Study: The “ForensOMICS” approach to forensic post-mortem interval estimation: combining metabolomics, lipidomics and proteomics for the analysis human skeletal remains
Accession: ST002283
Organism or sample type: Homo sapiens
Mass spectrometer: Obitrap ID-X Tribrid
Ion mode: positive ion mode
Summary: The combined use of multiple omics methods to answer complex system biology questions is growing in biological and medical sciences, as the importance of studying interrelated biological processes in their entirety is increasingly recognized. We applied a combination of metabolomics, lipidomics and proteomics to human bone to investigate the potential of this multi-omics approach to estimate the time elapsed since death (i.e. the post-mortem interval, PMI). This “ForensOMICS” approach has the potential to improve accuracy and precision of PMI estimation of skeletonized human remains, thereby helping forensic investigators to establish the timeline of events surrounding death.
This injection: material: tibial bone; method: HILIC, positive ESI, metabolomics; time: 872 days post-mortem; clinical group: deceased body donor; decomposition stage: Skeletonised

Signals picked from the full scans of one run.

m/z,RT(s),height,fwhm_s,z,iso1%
253.1275,201,2.7e5,6,1,10
186.0756,201,6.0e4,5,-,-
270.1540,201,4.8e4,5,-,-
240.2315,201,4.5e4,4,-,-
276.1070,202,5.2e5,5,1,11
158.0807,202,4.2e5,5,-,-
298.0889,202,3.2e5,5,1,12
858.0983,202,1.7e5,21,-,-
293.2102,202,1.3e5,9,-,-
256.1900,202,1.2e5,10,-,-
321.1648,202,7.0e4,6,-,-
305.1562,202,6.7e4,17,-,-
116.0702,202,5.6e4,6,-,-
332.2690,202,5.2e4,4,-,-
166.0857,202,5.1e4,6,-,-
866.5975,202,4.8e4,5,-,-
495.8125,202,4.5e4,5,-,-
580.9293,202,3.9e4,7,-,-
666.4667,202,6.1e4,18,-,-
234.1481,202,5.6e4,11,-,-
320.1961,202,4.1e4,4,-,-
815.0754,203,5.4e4,26,-,-
311.2208,203,1.5e5,9,1,21
182.0806,203,1.3e5,3,-,-
721.5050,203,1.2e5,18,-,-
142.1222,203,1.2e5,5,-,-
469.3599,203,8.4e4,10,-,-
424.3626,203,6.6e4,5,-,-
455.2604,203,5.6e4,5,-,-
611.3861,203,5.4e4,7,-,-
185.0915,203,4.9e4,9,-,-
892.5391,203,4.1e4,38,-,-
697.4383,203,4.1e4,4,-,-
231.0832,204,4.9e5,4,1,11
102.1274,204,2.2e5,4,-,-
136.1117,204,2.2e5,3,-,-
332.2422,204,1.5e5,6,-,-
283.2008,204,1.5e5,5,-,-
209.1014,204,1.2e5,5,-,-
254.1591,204,1.2e5,5,-,-
666.1292,204,5.9e4,5,-,-
519.0411,204,5.5e4,7,-,-
138.0545,204,5.5e4,6,-,-
414.2846,204,4.9e4,8,-,-
965.7149,204,4.9e4,18,-,-
436.3988,204,4.8e4,55,-,-
672.4086,204,4.8e4,39,-,-
708.5095,204,4.7e4,18,-,-
397.2075,204,4.3e4,5,-,-
194.0806,204,4.0e4,6,-,-
597.5113,204,3.9e4,12,-,-
651.1192,205,6.3e4,8,-,-
303.2267,207,4.4e4,5,-,-
174.0543,207,1.2e5,5,-,-
372.2487,207,8.7e4,4,-,-
231.1695,207,6.6e4,6,-,-
272.1595,207,6.2e4,6,-,-
294.1415,207,5.3e4,5,-,-
716.4348,207,5.0e4,17,-,-
564.0694,207,4.1e4,3,-,-
757.0332,207,4.1e4,10,-,-
118.1221,208,4.9e5,3,1,6
121.0391,208,4.8e5,5,-,-
144.9815,208,2.8e5,5,-,-
210.0842,208,1.7e5,4,-,-
227.1746,208,1.1e5,9,-,-
146.1534,208,1.1e5,3,-,-
453.3427,208,9.2e4,5,-,-
146.0806,208,7.9e4,14,-,-
887.6067,208,7.2e4,8,-,-
328.1493,208,6.3e4,7,-,-
844.5845,208,5.6e4,3,-,-
265.1173,208,5.4e4,5,-,-
784.4869,208,4.9e4,6,-,-
253.1902,208,4.9e4,5,-,-
197.1276,208,4.8e4,4,-,-
141.0538,208,4.7e4,5,-,-
394.2306,208,3.9e4,3,-,-
102.0545,209,1.0e5,5,-,-
213.1227,209,6.4e4,12,-,-
324.1155,210,1.6e5,6,-,-
592.4179,210,1.6e5,10,-,-
327.0070,210,1.5e5,10,-,-
169.0578,210,1.5e5,4,-,-
227.1018,210,8.6e4,6,-,-
140.0467,210,8.6e4,5,-,-
554.8305,210,6.5e4,3,-,-
331.0011,210,6.1e4,7,-,-
272.2211,210,5.9e4,6,-,-
665.7940,210,5.3e4,11,-,-
495.8125,210,5.1e4,4,-,-
198.1482,210,5.1e4,2,-,-
525.0417,210,4.9e4,6,-,-
140.0700,210,4.9e4,8,-,-
486.2337,210,4.8e4,6,-,-
122.0425,210,4.7e4,5,-,-
655.8788,210,4.7e4,3,-,-
289.2364,210,4.7e4,23,-,-
745.5840,210,4.4e4,12,-,-
388.2682,210,4.4e4,3,-,-
